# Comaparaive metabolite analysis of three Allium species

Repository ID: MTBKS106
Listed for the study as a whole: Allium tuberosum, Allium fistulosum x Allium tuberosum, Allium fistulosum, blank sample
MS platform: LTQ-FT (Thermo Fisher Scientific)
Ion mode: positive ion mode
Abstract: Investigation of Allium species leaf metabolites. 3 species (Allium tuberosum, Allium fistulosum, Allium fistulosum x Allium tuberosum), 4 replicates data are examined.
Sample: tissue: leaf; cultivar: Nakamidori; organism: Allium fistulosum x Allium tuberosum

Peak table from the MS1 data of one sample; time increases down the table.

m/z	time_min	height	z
195.088	19.05	2.5e4	-
378.028	19.05	1.8e4	-
491.158	19.08	6.1e4	-
641.153	19.08	5.7e4	-
610.193	19.08	2.8e4	-
455.075	19.08	2.4e4	-
558.255	19.10	8.4e4	1
361.165	19.10	4.6e4	-
702.297	19.10	4.4e4	-
357.082	19.10	2.5e4	-
469.354	19.10	2.0e4	-
374.108	19.10	2.0e4	-
424.121	19.16	3.1e4	-
235.183	19.16	3.0e4	-
1495.691	19.16	2.2e4	-
610.211	19.16	1.9e4	-
810.883	19.16	1.8e4	-
810.451	19.16	1.6e4	2
277.078	19.19	1.1e5	2
517.101	19.19	7.6e4	-
266.233	19.19	4.3e4	-
790.277	19.19	4.3e4	-
1018.501	19.19	3.3e4	2
1025.452	19.19	3.0e4	-
610.274	19.19	2.7e4	-
965.358	19.19	2.1e4	-
294.264	19.19	2.0e4	-
227.983	19.19	1.6e4	-
810.937	19.22	2.1e4	-
1081.305	19.25	5.6e4	1
576.186	19.28	4.7e4	-
567.229	19.31	7.5e4	-
406.244	19.31	6.4e4	-
365.181	19.31	4.0e4	-
554.176	19.31	2.3e4	-
441.233	19.34	1.2e5	-
371.207	19.34	6.8e4	-
1111.316	19.34	4.4e4	-
389.221	19.34	2.7e4	-
391.284	19.34	2.2e4	-
394.110	19.38	6.0e4	-
523.065	19.38	4.4e4	-
388.096	19.41	4.3e4	-
404.155	19.41	3.0e4	-
142.098	19.44	5.4e4	-
1025.378	19.44	3.5e4	-
399.093	19.44	3.4e4	-
512.049	19.44	2.6e4	-
225.076	19.44	2.4e4	-
1103.705	19.44	2.1e4	-
827.134	19.44	2.1e4	-
820.216	19.47	5.4e4	1
434.129	19.47	5.0e4	-
466.192	19.47	4.5e4	-
827.207	19.47	3.0e4	-
225.149	19.47	2.5e4	-
558.107	19.50	5.4e4	-
995.368	19.50	5.3e4	-
857.108	19.50	3.9e4	-
369.082	19.50	3.4e4	-
810.937	19.50	1.7e4	-
790.205	19.53	6.7e4	1
414.052	19.53	3.7e4	-
142.098	19.53	3.1e4	-
797.123	19.53	3.1e4	-
826.090	19.53	2.5e4	-
376.032	19.53	2.1e4	-
404.119	19.56	1.2e5	1
827.098	19.56	6.9e4	1
282.550	19.56	5.9e4	-
1003.459	19.56	4.6e4	1
378.176	19.56	2.4e4	-
455.249	19.59	6.2e4	-
195.088	19.59	3.4e4	-
607.095	19.59	2.7e4	-
378.028	19.59	1.6e4	-
387.202	19.61	9.7e4	-
709.158	19.61	4.8e4	-
537.150	19.61	3.1e4	-
404.228	19.61	3.1e4	-
393.248	19.64	5.4e4	-
224.012	19.64	4.1e4	-
606.053	19.64	3.7e4	-
996.372	19.64	3.4e4	-
540.613	19.64	2.6e4	3
487.017	19.64	2.5e4	-
262.036	19.64	2.0e4	-
436.182	19.67	1.2e5	-
282.549	19.67	5.9e4	2
1003.961	19.67	5.8e4	-
514.101	19.67	5.0e4	-
257.102	19.67	4.3e4	-
822.268	19.67	4.1e4	-
859.160	19.70	3.3e4	-
856.195	19.70	2.5e4	-
463.131	19.70	2.4e4	-
482.031	19.70	2.3e4	-
481.031	19.70	1.8e4	-
609.272	19.72	1.0e5	-
379.038	19.72	6.2e4	-
